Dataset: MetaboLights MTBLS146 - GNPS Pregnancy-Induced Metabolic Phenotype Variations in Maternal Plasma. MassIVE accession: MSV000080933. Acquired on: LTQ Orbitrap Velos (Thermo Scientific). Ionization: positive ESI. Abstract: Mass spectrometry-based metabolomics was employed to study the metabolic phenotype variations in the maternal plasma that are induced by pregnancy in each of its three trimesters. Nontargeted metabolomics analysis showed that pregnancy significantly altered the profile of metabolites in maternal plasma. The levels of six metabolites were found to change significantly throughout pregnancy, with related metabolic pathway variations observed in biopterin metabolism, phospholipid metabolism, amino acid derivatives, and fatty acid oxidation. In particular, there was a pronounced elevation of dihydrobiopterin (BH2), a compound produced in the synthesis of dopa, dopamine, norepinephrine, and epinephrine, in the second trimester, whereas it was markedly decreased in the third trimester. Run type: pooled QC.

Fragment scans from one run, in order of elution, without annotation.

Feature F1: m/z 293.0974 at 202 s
(132.176,100) | (202.982,8) | (247.154,85) | (249.069,5) | (265.179,3) | (275.119,13).

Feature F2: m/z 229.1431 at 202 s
(70.094,5) | (83.117,3) | (111.052,6) | (129.055,36) | (141.122,5) | (142.115,17) | (147.044,41) | (193.107,11) | (201.164,3) | (211.112,100) | (211.756,3).

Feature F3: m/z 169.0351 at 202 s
(109.131,5) | (123.131,10) | (125.141,7) | (126.072,9) | (127.108,6) | (133.147,5) | (137.089,6) | (141.028,100) | (142.139,3) | (151.099,20) | (152.048,40).

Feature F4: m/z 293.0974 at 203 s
(132.126,100) | (202.924,9) | (229.007,3) | (247.080,92) | (249.023,4) | (275.097,12).

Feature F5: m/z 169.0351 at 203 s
(123.136,9) | (125.133,6) | (126.053,9) | (127.019,3) | (137.035,4) | (141.046,100) | (142.023,4) | (151.045,17) | (152.003,35).

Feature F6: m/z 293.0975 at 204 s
(132.147,100) | (202.933,10) | (228.975,3) | (247.080,93) | (249.041,6) | (261.079,3) | (265.001,4) | (275.042,15).

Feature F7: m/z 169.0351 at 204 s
(109.107,4) | (123.126,7) | (125.131,5) | (126.093,10) | (127.049,5) | (137.097,5) | (141.040,100) | (142.044,5) | (151.093,26) | (151.999,37).

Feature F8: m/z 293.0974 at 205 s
(132.154,100) | (202.951,10) | (228.984,3) | (247.095,94) | (249.071,5) | (261.257,3) | (264.990,4) | (275.130,15).

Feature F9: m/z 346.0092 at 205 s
(258.173,42) | (302.051,100).

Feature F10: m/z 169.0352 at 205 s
(111.130,3) | (123.085,6) | (125.099,7) | (126.044,7) | (127.126,6) | (137.081,5) | (141.030,100) | (151.130,19) | (151.998,35).

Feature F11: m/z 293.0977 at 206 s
(132.142,100) | (159.174,3) | (202.980,12) | (229.019,4) | (247.122,99) | (249.053,5) | (261.147,4) | (264.996,4) | (275.094,17).

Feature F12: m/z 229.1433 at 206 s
(129.110,33) | (141.110,5) | (142.129,18) | (147.098,40) | (183.086,3) | (193.142,11) | (201.079,3) | (211.190,100).

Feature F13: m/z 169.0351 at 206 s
(109.117,6) | (123.094,8) | (125.063,8) | (126.051,8) | (127.119,8) | (136.849,6) | (141.025,100) | (142.159,5) | (151.076,19) | (152.009,37).

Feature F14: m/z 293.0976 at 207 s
(132.152,91) | (202.970,13) | (229.005,3) | (231.026,3) | (247.073,100) | (249.082,6) | (261.190,4) | (265.018,4) | (275.121,15).

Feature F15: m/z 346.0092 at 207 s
(258.134,25) | (302.167,100) | (302.772,37).

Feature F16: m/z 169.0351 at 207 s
(109.091,6) | (111.110,5) | (123.134,8) | (125.151,9) | (126.007,7) | (127.033,5) | (137.010,7) | (141.056,100) | (142.104,3) | (151.058,21) | (151.997,38).

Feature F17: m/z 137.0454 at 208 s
(91.095,6) | (92.957,9) | (95.110,13) | (109.105,29) | (118.976,100).

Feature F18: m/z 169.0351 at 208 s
(109.072,6) | (111.083,5) | (123.133,11) | (125.065,9) | (126.043,7) | (127.041,9) | (132.970,4) | (136.897,7) | (141.010,100) | (151.019,23) | (152.014,31).

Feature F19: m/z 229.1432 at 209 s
(70.084,3) | (83.084,3) | (88.111,5) | (111.079,5) | (129.048,32) | (141.093,4) | (142.096,16) | (147.088,38) | (193.118,10) | (197.078,3) | (201.053,4) | (211.149,100).

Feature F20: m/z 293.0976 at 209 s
(132.136,93) | (134.158,3) | (202.963,14) | (228.980,4) | (231.080,4) | (247.100,100) | (249.091,6) | (261.193,4) | (265.017,4) | (275.100,20).

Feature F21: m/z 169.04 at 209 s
(109.051,6) | (111.131,6) | (125.087,9) | (126.114,8) | (127.014,9) | (133.044,4) | (136.970,8) | (140.984,100) | (142.027,3) | (151.034,24) | (151.977,31).

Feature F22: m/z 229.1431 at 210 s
(83.117,4) | (88.121,6) | (111.096,6) | (129.091,32) | (141.151,5) | (142.126,18) | (147.087,40) | (185.146,3) | (193.135,12) | (197.045,3) | (201.068,3) | (211.128,100).

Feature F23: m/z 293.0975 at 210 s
(132.155,92) | (184.952,3) | (202.953,14) | (228.932,5) | (231.020,5) | (247.063,100) | (249.019,6) | (261.144,4) | (264.938,5) | (275.097,19).

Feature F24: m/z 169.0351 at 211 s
(109.089,8) | (111.128,7) | (123.117,13) | (125.081,11) | (126.064,8) | (127.021,12) | (133.097,6) | (137.007,10) | (141.038,100) | (142.065,3) | (151.092,30) | (152.048,38).

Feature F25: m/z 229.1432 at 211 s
(70.101,3) | (88.094,6) | (111.075,5) | (129.064,31) | (141.036,4) | (142.109,16) | (147.061,40) | (193.119,10) | (201.027,3) | (211.098,100).

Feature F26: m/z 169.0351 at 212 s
(111.122,11) | (123.127,15) | (125.069,14) | (126.048,11) | (127.066,11) | (133.024,5) | (137.033,10) | (141.062,100) | (142.096,3) | (150.167,4) | (151.072,38) | (151.997,36).

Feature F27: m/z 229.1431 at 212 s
(111.082,5) | (129.072,31) | (141.102,4) | (142.138,16) | (147.082,37) | (193.121,12) | (211.141,100).

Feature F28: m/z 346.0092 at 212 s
(258.179,40) | (302.046,100).

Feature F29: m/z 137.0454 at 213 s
(81.105,7) | (91.121,7) | (109.096,24) | (118.991,100).

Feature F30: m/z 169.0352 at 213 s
(109.094,12) | (111.140,8) | (123.110,19) | (125.081,13) | (126.069,9) | (127.020,17) | (133.036,4) | (137.047,12) | (141.038,100) | (142.001,4) | (151.056,37) | (152.011,33).

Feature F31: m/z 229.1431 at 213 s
(70.067,3) | (111.125,5) | (129.108,32) | (141.147,5) | (142.120,15) | (147.074,40) | (193.125,11) | (211.144,100).

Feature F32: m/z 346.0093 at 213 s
(258.119,26) | (302.154,100) | (302.769,35).

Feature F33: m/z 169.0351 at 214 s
(109.106,11) | (111.138,12) | (123.123,19) | (125.072,17) | (126.046,9) | (127.025,17) | (132.992,6) | (137.028,14) | (141.029,100) | (150.099,4) | (151.092,45) | (152.046,36).

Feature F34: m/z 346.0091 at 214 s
(258.154,29) | (302.123,100) | (302.730,56).

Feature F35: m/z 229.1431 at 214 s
(83.094,4) | (88.106,5) | (111.065,5) | (129.072,31) | (141.087,4) | (142.099,15) | (147.036,37) | (193.068,11) | (197.030,3) | (201.034,3) | (211.106,100).

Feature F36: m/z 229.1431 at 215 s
(83.110,4) | (88.110,5) | (111.088,6) | (129.086,32) | (141.074,5) | (142.105,16) | (147.040,36) | (193.098,11) | (211.126,100).

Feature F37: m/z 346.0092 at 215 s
(258.165,35) | (302.134,100) | (302.749,64).

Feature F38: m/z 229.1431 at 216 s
(101.139,3) | (111.120,6) | (129.084,31) | (141.154,5) | (142.153,16) | (147.102,39) | (183.064,4) | (185.043,3) | (193.119,12) | (197.047,3) | (211.154,100).

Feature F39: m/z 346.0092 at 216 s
(258.142,33) | (302.112,100) | (302.732,55).

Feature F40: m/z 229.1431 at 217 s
(111.090,6) | (129.102,33) | (141.079,4) | (142.086,14) | (147.093,39) | (185.013,3) | (193.121,11) | (211.094,100).

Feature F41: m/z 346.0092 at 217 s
(258.121,30) | (302.111,100) | (302.728,52).

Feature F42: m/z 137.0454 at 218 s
(81.079,6) | (91.068,7) | (95.112,11) | (109.100,22) | (118.977,100) | (120.058,3).

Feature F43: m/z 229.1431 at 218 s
(70.097,3) | (83.117,4) | (88.123,6) | (111.083,6) | (129.069,32) | (141.094,5) | (142.097,13) | (147.066,36) | (193.120,14) | (211.066,100).

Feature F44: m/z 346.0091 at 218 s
(258.114,26) | (302.152,100) | (302.767,34).

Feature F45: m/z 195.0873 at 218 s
(89.120,13) | (133.119,15) | (138.128,100) | (139.129,5) | (149.117,9) | (150.129,3) | (151.051,22) | (153.159,4) | (163.068,5) | (167.137,6) | (177.124,30).

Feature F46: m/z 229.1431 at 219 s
(88.104,5) | (111.133,5) | (129.068,31) | (141.122,4) | (142.121,12) | (147.087,40) | (193.128,13) | (197.150,3) | (201.038,4) | (211.159,100).

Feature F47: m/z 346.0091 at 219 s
(258.132,27) | (302.155,100) | (302.769,35).

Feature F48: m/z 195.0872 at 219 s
(89.099,14) | (133.112,17) | (135.119,5) | (138.099,100) | (139.036,5) | (149.089,9) | (151.003,24) | (153.078,5) | (163.058,5) | (167.079,6) | (177.122,32).

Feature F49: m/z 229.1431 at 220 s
(83.117,4) | (88.115,6) | (129.070,33) | (141.094,4) | (142.123,13) | (147.068,38) | (183.054,3) | (193.118,11) | (201.041,4) | (211.128,100).

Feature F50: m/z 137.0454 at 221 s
(81.109,6) | (91.018,5) | (95.130,10) | (109.108,21) | (118.964,100).

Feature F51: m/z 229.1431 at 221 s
(70.103,3) | (111.102,6) | (129.124,28) | (141.118,3) | (142.112,12) | (147.075,37) | (183.019,3) | (193.112,11) | (197.052,3) | (211.153,100).

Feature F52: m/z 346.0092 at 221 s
(258.131,27) | (302.113,100) | (302.722,51).

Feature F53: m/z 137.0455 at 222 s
(91.020,6) | (93.103,7) | (119.003,100).

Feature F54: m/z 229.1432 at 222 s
(88.091,5) | (111.107,6) | (129.069,32) | (141.108,5) | (142.132,13) | (147.084,37) | (183.035,4) | (193.106,10) | (201.079,4) | (211.168,100).

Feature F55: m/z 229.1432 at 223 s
(83.107,4) | (111.126,7) | (129.103,34) | (141.140,4) | (142.160,13) | (147.095,37) | (193.121,11) | (211.156,100).

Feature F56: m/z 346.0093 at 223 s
(258.158,25) | (302.168,100) | (302.772,38).

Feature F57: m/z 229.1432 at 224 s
(70.084,3) | (83.093,4) | (88.122,5) | (111.092,6) | (129.072,31) | (141.065,5) | (142.104,14) | (147.073,37) | (193.104,13) | (201.004,3) | (211.130,100).

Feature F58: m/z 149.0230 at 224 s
(93.120,8) | (102.071,3) | (104.991,4) | (107.121,11) | (117.051,4) | (119.052,4) | (120.999,100) | (131.041,68) | (131.960,3).

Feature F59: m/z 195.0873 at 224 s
(89.119,15) | (133.121,17) | (135.162,6) | (138.121,100) | (139.092,5) | (149.126,11) | (151.063,27) | (153.124,4) | (163.061,4) | (167.143,6) | (177.122,31).

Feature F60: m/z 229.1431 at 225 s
(111.111,6) | (129.091,33) | (141.110,4) | (142.137,14) | (147.077,40) | (183.013,3) | (193.119,12) | (211.146,100).

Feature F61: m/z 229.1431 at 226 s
(83.117,3) | (88.107,5) | (111.080,7) | (129.090,31) | (141.129,5) | (142.105,12) | (147.061,39) | (193.118,11) | (197.076,3) | (201.006,3) | (211.120,100).

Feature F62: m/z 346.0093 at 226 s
(258.132,28) | (302.165,100) | (302.783,40).

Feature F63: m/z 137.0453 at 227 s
(81.115,5) | (91.019,5) | (93.128,6) | (95.120,11) | (109.119,18) | (118.970,100).
